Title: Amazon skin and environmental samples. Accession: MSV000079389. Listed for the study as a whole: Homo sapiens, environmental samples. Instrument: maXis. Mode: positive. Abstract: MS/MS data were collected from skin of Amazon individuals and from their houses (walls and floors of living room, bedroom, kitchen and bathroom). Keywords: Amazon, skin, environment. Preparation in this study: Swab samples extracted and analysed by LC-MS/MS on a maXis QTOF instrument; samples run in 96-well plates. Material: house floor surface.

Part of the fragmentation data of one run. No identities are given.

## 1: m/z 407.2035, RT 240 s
135.0880 17; 141.0905 17; 157.0872 14; 169.0732 14; 173.1115 13; 181.1192 13; 214.1166 16; 233.1163 17; 234.1176 15; 251.1279 15; 253.1020 14; 271.1351 20; 373.2393 16; 387.2018 18; 389.2014 14; 405.1837 19; 405.2234 48; 407.2043 100

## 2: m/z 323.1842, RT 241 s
115.0778 27; 119.0857 58; 123.0809 42; 135.0794 32; 149.0954 39; 165.0862 28; 183.1008 38; 191.1432 29; 202.1057 27; 203.1159 27; 225.1523 31; 261.1787 32; 263.1610 34; 289.1778 49; 305.2075 29; 307.1861 35; 321.1676 82; 323.1819 100

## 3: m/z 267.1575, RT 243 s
97.1023 9; 99.0464 9; 111.0783 8; 121.1223 8; 125.1021 8; 131.0836 8; 137.1360 9; 167.1047 7; 171.1162 10; 189.1292 8; 209.1172 22; 233.1488 9; 246.1855 10; 249.1137 10; 249.1849 11; 251.2019 9; 260.1302 8; 267.1565 100

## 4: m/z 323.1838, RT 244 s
97.0641 28; 105.0683 21; 113.0646 33; 123.1149 24; 135.1157 19; 145.1010 27; 169.0867 29; 179.1052 24; 183.1425 35; 208.1017 17; 227.1451 17; 245.1572 21; 263.1723 20; 289.2162 28; 305.1727 49; 307.1917 43; 321.1683 38; 323.1823 100

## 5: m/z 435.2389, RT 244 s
99.0475 8; 130.0547 8; 161.0941 9; 173.1257 8; 183.1021 8; 199.1015 9; 235.0924 13; 271.1526 9; 275.1519 10; 349.1673 8; 377.2421 12; 397.2325 8; 399.2056 9; 417.2585 12; 418.2582 15; 433.2216 23; 433.2686 36; 435.2362 100

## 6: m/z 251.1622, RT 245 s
95.0940 16; 118.0786 18; 119.0842 16; 138.1015 16; 149.0985 28; 151.0713 16; 151.1095 17; 153.1357 16; 165.1259 17; 173.1333 24; 187.0779 16; 205.1497 17; 221.1508 20; 231.0900 17; 233.1589 31; 233.1952 26; 235.1700 21; 251.1622 100

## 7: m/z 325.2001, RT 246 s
91.0550 44; 99.0467 53; 105.0696 41; 107.0844 42; 109.0645 52; 125.0983 43; 137.0963 59; 139.1132 58; 163.1085 47; 205.1239 49; 209.1571 67; 271.1721 53; 273.1807 42; 289.1833 53; 291.1963 61; 307.1922 100; 323.1786 47; 325.1982 89

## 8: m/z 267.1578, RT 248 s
87.0443 7; 95.0862 10; 97.0640 12; 123.0839 11; 125.0947 8; 145.1031 9; 149.0946 10; 171.1204 12; 177.1629 7; 187.1104 15; 189.1664 8; 209.1142 14; 230.1329 8; 231.1351 12; 249.1467 12; 251.1289 9; 251.2026 8; 267.1561 100

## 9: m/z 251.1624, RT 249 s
85.0674 7; 111.0818 7; 121.0610 6; 125.0970 10; 141.0906 6; 143.0701 6; 143.0939 6; 153.0537 11; 163.1164 7; 171.1162 9; 173.1375 6; 191.1375 6; 207.1420 6; 215.1375 8; 230.1028 7; 233.1541 14; 234.1889 6; 251.1624 100

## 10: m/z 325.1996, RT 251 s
97.0629 47; 99.0437 61; 107.0835 62; 123.0791 86; 127.0747 61; 139.0773 52; 149.0936 54; 155.1068 72; 165.0899 51; 165.1258 48; 207.1410 65; 286.2855 48; 291.1978 68; 307.1937 82; 308.1991 56; 309.2106 60; 323.1870 100; 325.1970 71

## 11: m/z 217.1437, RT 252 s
95.0866 20; 100.0839 23; 107.0877 34; 125.0570 21; 125.1326 16; 135.1136 21; 136.1219 37; 146.0772 24; 153.0938 20; 153.1257 27; 154.1287 17; 156.0772 18; 167.0885 22; 179.0706 21; 181.1253 36; 196.0778 18; 199.1339 17; 217.1428 100

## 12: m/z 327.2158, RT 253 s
93.0693 58; 109.1008 63; 123.0796 44; 127.1174 43; 131.0840 46; 137.0980 48; 147.1171 42; 153.0890 42; 163.1139 44; 223.1310 55; 224.1082 44; 269.1354 45; 273.1898 65; 291.1981 100; 292.1957 53; 309.2056 56; 311.2220 62; 327.2114 50

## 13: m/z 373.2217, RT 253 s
111.0811 76; 125.0965 56; 137.0980 61; 153.0890 55; 155.1052 58; 171.1024 66; 192.1366 53; 253.0924 45; 291.2007 40; 295.1907 100; 335.2214 41; 336.2246 39; 339.2247 40; 353.2335 46; 355.2067 64; 355.2459 68; 357.1885 43; 373.2176 96

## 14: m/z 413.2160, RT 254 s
99.0445 16; 123.0785 14; 125.0953 17; 143.1078 25; 147.1147 13; 153.0884 23; 155.1097 15; 176.1167 13; 207.1363 13; 209.1164 14; 255.1238 13; 275.1994 13; 377.2331 21; 379.2547 15; 411.1644 17; 411.2369 23; 411.2737 14; 413.2132 100

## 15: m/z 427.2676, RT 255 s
83.0475 22; 95.0488 14; 99.0418 13; 109.0635 20; 119.0852 15; 205.1174 12; 214.1240 15; 227.1295 14; 257.1473 13; 353.1833 14; 371.2609 16; 375.2492 15; 393.2209 27; 409.2279 14; 417.7259 13; 425.2505 27; 425.2856 13; 427.2648 100

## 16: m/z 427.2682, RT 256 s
95.0857 50; 101.0588 25; 107.0831 40; 109.0658 28; 135.0765 40; 141.0916 24; 149.0913 26; 151.1080 31; 165.0928 28; 167.0744 27; 239.1650 24; 249.1466 30; 276.1580 24; 349.2030 25; 395.2417 26; 409.2265 28; 425.2399 41; 427.2663 100

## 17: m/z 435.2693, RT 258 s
125.0570 6; 147.1194 6; 183.0994 9; 213.1129 6; 217.1425 6; 227.1273 8; 245.1390 6; 251.1617 6; 319.1506 6; 321.1712 6; 335.1819 6; 401.2137 10; 415.2276 10; 416.2291 6; 417.2603 7; 433.2207 9; 433.2536 16; 435.2693 100

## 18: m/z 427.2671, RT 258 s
95.0856 29; 97.0631 30; 97.0993 34; 107.0492 31; 107.0846 32; 109.0640 32; 111.0804 30; 117.0910 35; 123.0818 31; 155.1054 32; 167.1068 31; 351.2123 43; 377.2301 39; 393.2584 31; 395.2456 36; 425.2185 61; 425.2899 53; 427.2674 100

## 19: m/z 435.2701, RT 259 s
125.0948 4; 143.1095 6; 155.0686 4; 213.1138 5; 217.1425 4; 279.1923 4; 319.1498 4; 335.1811 6; 377.1617 4; 401.2185 5; 415.2317 5; 417.2274 8; 417.2558 9; 418.2647 8; 420.2398 4; 433.2196 7; 433.2522 13; 435.2712 100

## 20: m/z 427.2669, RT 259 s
109.0648 74; 110.0685 52; 125.0947 55; 181.0880 48; 183.1019 60; 209.1202 64; 209.1583 45; 253.1476 47; 275.1476 45; 351.2282 53; 377.2726 65; 393.2264 59; 395.2781 46; 409.2219 75; 409.2578 69; 425.2133 69; 425.2451 79; 427.2672 100

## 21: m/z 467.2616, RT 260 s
127.1129 17; 151.0773 17; 155.1101 20; 169.0800 22; 171.1041 15; 181.1215 14; 183.1040 12; 184.0718 12; 251.1267 34; 285.1305 12; 307.1893 12; 321.1814 12; 355.2262 12; 407.2502 11; 431.2749 12; 465.2466 69; 465.2797 63; 467.2626 100

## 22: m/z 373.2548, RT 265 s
107.0844 7; 127.0760 7; 135.0804 11; 137.0979 7; 166.0947 9; 167.1068 13; 171.1032 8; 227.1240 7; 231.1340 9; 260.1622 7; 289.1789 9; 291.2007 7; 337.2740 7; 357.2365 8; 370.8501 8; 371.1980 14; 371.2449 15; 373.2573 100

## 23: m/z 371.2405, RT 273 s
107.0507 12; 109.1023 9; 111.0801 8; 133.1048 8; 137.0949 9; 139.1103 12; 145.0986 10; 153.0871 13; 163.1102 8; 171.1168 9; 189.1166 9; 193.1200 13; 229.1002 7; 292.1889 9; 317.1858 7; 319.1965 9; 355.2495 8; 371.2386 100

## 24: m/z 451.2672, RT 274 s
97.0661 11; 125.0959 26; 137.0940 13; 163.1101 11; 171.1001 18; 183.1026 13; 227.1291 63; 245.1406 50; 246.1432 13; 335.1912 10; 397.2235 10; 415.2342 54; 416.2335 25; 431.2638 10; 433.2509 21; 449.2120 15; 449.2507 81; 451.2651 100

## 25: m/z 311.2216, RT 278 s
107.0866 70; 111.0797 54; 131.0862 58; 147.1161 67; 149.0957 71; 155.1053 58; 161.0968 74; 165.0937 47; 171.1008 80; 249.1881 51; 257.1539 48; 259.2014 58; 275.1977 69; 277.2178 51; 292.2026 60; 293.2097 96; 294.2164 53; 311.2180 100

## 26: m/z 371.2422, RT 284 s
109.1009 30; 111.0804 17; 139.1103 13; 155.1071 15; 163.1086 13; 167.1052 15; 175.1077 14; 184.0725 16; 199.1338 17; 213.0665 12; 229.1444 36; 230.1267 13; 246.8878 12; 293.2156 17; 353.2298 34; 369.2235 17; 369.2948 17; 371.2425 100

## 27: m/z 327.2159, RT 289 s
107.0846 20; 119.0853 23; 125.0960 21; 155.1090 25; 157.1222 21; 167.1052 20; 181.1232 23; 183.0980 19; 183.1453 19; 187.1530 22; 209.1626 20; 223.1313 21; 255.1112 22; 291.1939 32; 293.2118 18; 309.2060 32; 311.2224 25; 327.2140 100

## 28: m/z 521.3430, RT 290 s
125.0950 9; 133.0999 7; 153.0948 7; 167.1040 7; 171.1156 8; 179.1033 7; 187.1451 7; 189.0956 10; 209.1578 13; 227.1243 8; 251.1537 8; 423.2744 7; 463.2665 7; 501.3107 11; 503.3310 11; 505.3482 11; 519.3004 49; 521.3429 100

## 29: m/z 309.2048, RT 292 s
91.0527 26; 93.0726 20; 99.0443 39; 99.0789 24; 125.0583 22; 127.0726 33; 139.0869 18; 141.0955 19; 149.1350 29; 175.1472 21; 183.0995 19; 193.1222 54; 223.1302 26; 275.2005 35; 290.2072 22; 291.1938 50; 293.2158 25; 309.2026 100

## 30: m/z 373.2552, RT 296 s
93.0728 10; 127.0794 9; 143.0846 9; 143.1036 16; 165.1261 13; 187.0944 10; 270.2411 25; 281.1726 11; 293.2179 13; 335.2124 11; 337.1963 11; 337.2413 10; 337.2684 9; 355.2107 13; 371.1714 10; 371.2021 9; 371.2396 30; 373.2534 100

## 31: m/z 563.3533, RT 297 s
107.0879 8; 113.0589 8; 125.0906 7; 131.0907 8; 139.0778 7; 175.1080 8; 177.0918 8; 213.1077 11; 279.1575 10; 363.2126 11; 371.1469 8; 425.2814 7; 447.2691 8; 543.2896 8; 544.2932 9; 560.3038 7; 561.3374 61; 563.3568 100

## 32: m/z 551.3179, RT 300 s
111.0784 16; 123.0445 22; 123.0790 20; 143.1067 15; 191.1049 15; 227.1300 17; 251.1269 15; 265.1449 16; 267.1591 21; 279.1961 17; 333.2050 17; 335.1852 48; 349.1974 18; 377.1931 22; 517.3165 26; 549.3049 79; 549.3696 100; 551.3163 98

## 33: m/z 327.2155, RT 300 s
107.0838 17; 131.0811 16; 143.0821 19; 145.1027 18; 165.0904 27; 205.1198 19; 223.1358 23; 271.1694 18; 275.2000 25; 285.2804 19; 291.1925 18; 293.2126 37; 307.1941 19; 307.2180 16; 307.2284 18; 308.1922 18; 325.2053 19; 327.2138 100

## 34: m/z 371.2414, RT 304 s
107.0868 12; 109.1019 14; 139.1104 13; 147.1172 11; 149.1303 11; 157.0849 10; 167.1068 13; 173.1254 15; 183.0997 11; 193.0859 10; 200.1278 11; 243.0950 9; 350.1752 11; 353.1671 11; 353.1969 11; 353.2325 18; 355.2446 13; 371.2406 100

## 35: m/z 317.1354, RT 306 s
112.0821 5; 115.0395 5; 135.0811 7; 143.1083 7; 167.1105 5; 179.1016 5; 182.0921 5; 226.2233 5; 257.1888 5; 261.1477 5; 263.2008 6; 278.1570 6; 295.0777 5; 297.2063 7; 301.2080 5; 302.2028 6; 302.2512 5; 317.1373 100

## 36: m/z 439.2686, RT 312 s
83.0479 14; 109.1020 23; 123.0796 17; 125.0970 25; 160.0789 14; 177.1124 19; 183.0975 15; 195.1348 16; 227.1306 13; 247.1660 19; 251.1612 17; 405.3001 15; 407.2849 19; 419.2775 21; 422.2391 13; 437.2324 15; 437.2764 18; 439.2694 100

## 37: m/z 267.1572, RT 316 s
99.0439 8; 99.0828 13; 111.0825 7; 119.0887 9; 123.0840 10; 123.1171 10; 165.0315 7; 172.0407 8; 183.1049 8; 204.1203 7; 207.1392 9; 213.1305 8; 238.2159 8; 249.1441 10; 249.1808 12; 250.1484 12; 251.1986 20; 267.1566 100

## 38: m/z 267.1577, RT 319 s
104.1052 9; 107.0857 8; 109.1018 10; 121.0638 8; 123.1194 9; 155.1126 8; 163.0861 8; 173.0932 9; 179.1744 8; 200.0733 8; 203.1330 8; 209.1210 14; 213.1664 10; 221.1184 9; 225.1473 11; 239.2049 8; 249.1495 14; 267.1556 100

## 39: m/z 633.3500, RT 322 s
125.0947 24; 171.1000 31; 189.1107 27; 227.1275 100; 285.2030 29; 318.1416 29; 337.2302 39; 397.2163 32; 399.2298 26; 415.2258 58; 427.2315 51; 445.2428 42; 470.2407 25; 569.3329 26; 598.3265 29; 615.3384 34; 631.3459 33; 633.3588 92

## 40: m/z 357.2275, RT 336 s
107.0868 18; 109.1024 30; 121.1010 25; 141.0915 15; 149.1316 21; 175.0945 19; 183.1371 23; 201.1629 16; 217.1913 16; 243.2156 24; 279.2274 23; 281.2186 19; 320.2272 17; 323.2566 22; 338.2362 18; 355.2429 17; 355.2811 43; 357.2239 100

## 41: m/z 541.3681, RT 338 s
93.0687 46; 119.0838 41; 125.0979 73; 127.1118 45; 143.1074 48; 227.1295 56; 227.1630 75; 249.1858 42; 323.2045 47; 441.2887 46; 487.3506 52; 505.3430 100; 521.3391 44; 523.3390 68; 523.3712 42; 524.3642 54; 539.3304 50; 539.3615 49

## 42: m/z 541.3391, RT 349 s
109.1006 35; 111.0799 50; 125.0978 38; 143.1045 31; 151.1086 35; 153.0859 39; 161.1294 36; 171.0995 33; 209.1555 31; 227.1300 42; 279.1962 33; 353.2329 61; 369.2276 50; 399.2339 48; 449.2017 44; 505.3547 74; 523.3295 43; 541.3383 100

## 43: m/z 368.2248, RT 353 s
91.0558 15; 107.0836 5; 146.1037 6; 151.1108 7; 159.0102 8; 177.0212 4; 183.1028 6; 185.0243 5; 187.1486 7; 199.1678 5; 200.1699 5; 207.1392 6; 227.0702 5; 327.1998 72; 328.2018 34; 345.2087 100; 346.2128 25; 351.2581 5

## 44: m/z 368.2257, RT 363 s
91.0528 15; 105.0717 9; 151.1115 9; 171.0108 9; 181.1197 9; 185.0272 9; 213.0556 11; 275.1974 8; 277.2152 28; 327.1990 90; 328.2000 18; 329.2073 15; 345.2090 100; 346.2136 27; 347.2148 8; 351.2535 33; 352.2475 13; 353.2621 11

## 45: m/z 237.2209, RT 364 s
79.0552 23; 109.1015 49; 110.0999 22; 111.1182 20; 121.1049 23; 125.0638 25; 136.0788 21; 149.0951 22; 151.0798 32; 165.0647 22; 176.1511 21; 177.1669 19; 190.0920 24; 191.1789 21; 195.2076 19; 219.2100 24; 220.1528 20; 237.2182 100

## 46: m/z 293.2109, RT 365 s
91.0512 19; 93.0715 25; 97.0661 34; 119.0854 20; 123.0806 19; 125.0959 26; 131.0816 24; 133.1045 40; 139.1080 24; 147.1196 23; 161.1288 27; 222.1209 20; 275.1580 36; 275.1977 35; 276.2242 21; 277.2154 55; 279.2325 19; 293.2072 100

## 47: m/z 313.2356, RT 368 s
91.0558 15; 95.0871 25; 147.1171 15; 149.0330 20; 175.1424 24; 181.0848 25; 210.1255 16; 211.1729 17; 249.2205 19; 263.1562 19; 267.2317 36; 275.1996 27; 294.2131 32; 295.2201 42; 295.2599 23; 297.1868 17; 297.2357 22; 313.2348 100

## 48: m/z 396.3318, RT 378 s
81.0706 4; 89.0601 12; 93.0700 4; 131.0885 4; 133.0856 25; 135.1182 4; 141.1659 5; 147.0834 5; 153.1358 4; 157.1072 4; 177.1125 9; 229.2182 6; 239.1460 12; 360.2575 4; 379.3069 100; 380.3065 23; 381.3159 8; 396.3290 11

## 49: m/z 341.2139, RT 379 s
85.1004 19; 91.0552 23; 97.1020 24; 133.1082 19; 147.1195 19; 159.0106 28; 163.1521 23; 165.0442 27; 185.0272 38; 241.0920 25; 259.1789 22; 262.2444 18; 298.2758 21; 323.2132 28; 323.2600 22; 325.2679 37; 339.2534 20; 341.2144 100

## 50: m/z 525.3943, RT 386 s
89.0605 23; 133.0858 76; 151.1080 10; 177.1124 36; 178.1116 9; 191.1432 10; 211.1293 9; 221.1380 16; 255.2360 10; 265.1566 9; 327.2021 9; 371.2281 100; 372.2286 34; 373.2308 11; 489.3452 9; 505.3452 10; 507.3682 9; 523.3154 15

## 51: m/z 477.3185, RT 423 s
111.1171 5; 189.1583 7; 191.1776 5; 192.1833 5; 209.1914 11; 210.1960 7; 215.1434 5; 249.1862 7; 250.1943 5; 267.1925 5; 311.2233 4; 397.3021 8; 443.3538 4; 461.3071 5; 461.3167 4; 462.3499 5; 475.3435 9; 477.3171 100

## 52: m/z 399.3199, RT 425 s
93.0674 46; 95.0844 49; 121.1026 65; 123.1153 42; 145.1016 45; 177.1595 42; 191.1799 100; 195.1328 42; 203.1771 47; 209.1522 68; 217.2012 54; 237.2290 41; 266.1381 32; 380.3267 44; 381.3211 51; 397.2885 40; 397.3322 48; 397.4218 53

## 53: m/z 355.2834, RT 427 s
95.0863 14; 107.0836 11; 109.1015 12; 115.0839 18; 121.0987 15; 135.1167 12; 136.1252 10; 149.1358 10; 177.1668 17; 249.2675 11; 263.2381 17; 264.2357 13; 326.6987 9; 331.3126 11; 335.2936 13; 337.2701 22; 353.3062 15; 355.2802 100

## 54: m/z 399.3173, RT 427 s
95.0872 79; 109.0677 44; 121.1021 58; 159.0869 40; 167.1066 50; 179.0999 44; 191.1801 99; 193.2017 42; 195.1347 100; 198.1545 49; 199.0664 47; 199.0959 45; 299.1564 61; 302.3029 46; 323.2690 46; 363.3256 85; 382.2999 41; 383.3416 56

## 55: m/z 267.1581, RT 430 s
97.0662 9; 98.9826 15; 109.1016 17; 117.0011 11; 137.1339 10; 138.1297 10; 167.1042 14; 171.1191 12; 173.1012 10; 185.1093 11; 186.1124 12; 195.0801 10; 199.0709 10; 207.1366 10; 215.1117 10; 249.1446 15; 265.1437 10; 267.1569 100

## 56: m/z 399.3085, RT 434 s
125.1293 7; 135.0732 6; 161.1348 5; 189.1286 6; 213.1452 7; 221.2341 5; 229.1995 7; 233.2351 6; 283.2535 6; 289.1795 6; 299.1570 7; 336.2399 7; 351.2663 6; 374.2275 6; 381.2737 8; 383.3126 9; 397.3421 13; 399.3069 100

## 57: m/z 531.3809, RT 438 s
125.0939 7; 141.0941 5; 146.0702 5; 164.0804 5; 165.0929 6; 187.1407 6; 217.1458 5; 247.2080 6; 261.1472 5; 371.2144 6; 423.3214 8; 452.3257 5; 493.3114 5; 513.3599 11; 514.3509 5; 529.3464 16; 529.4014 10; 531.3823 100

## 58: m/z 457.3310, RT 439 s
105.0695 22; 109.0642 19; 109.1001 25; 121.0997 27; 135.0434 31; 135.1181 26; 147.1169 24; 149.1328 18; 161.1296 28; 197.1447 18; 203.1831 22; 219.1377 18; 299.1793 20; 411.3286 22; 439.3494 25; 455.2959 20; 455.3485 42; 457.3361 100

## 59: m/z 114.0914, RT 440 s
87.0426 11; 114.0914 100

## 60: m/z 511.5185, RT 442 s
109.0997 3; 114.0651 3; 133.1060 5; 149.0987 3; 195.0938 3; 223.1689 3; 254.1030 5; 256.2635 100; 257.2674 22; 265.1385 4; 271.1646 4; 313.2752 3; 383.2960 4; 435.3611 4; 493.3852 3; 508.3282 3; 509.3142 4; 509.3563 7
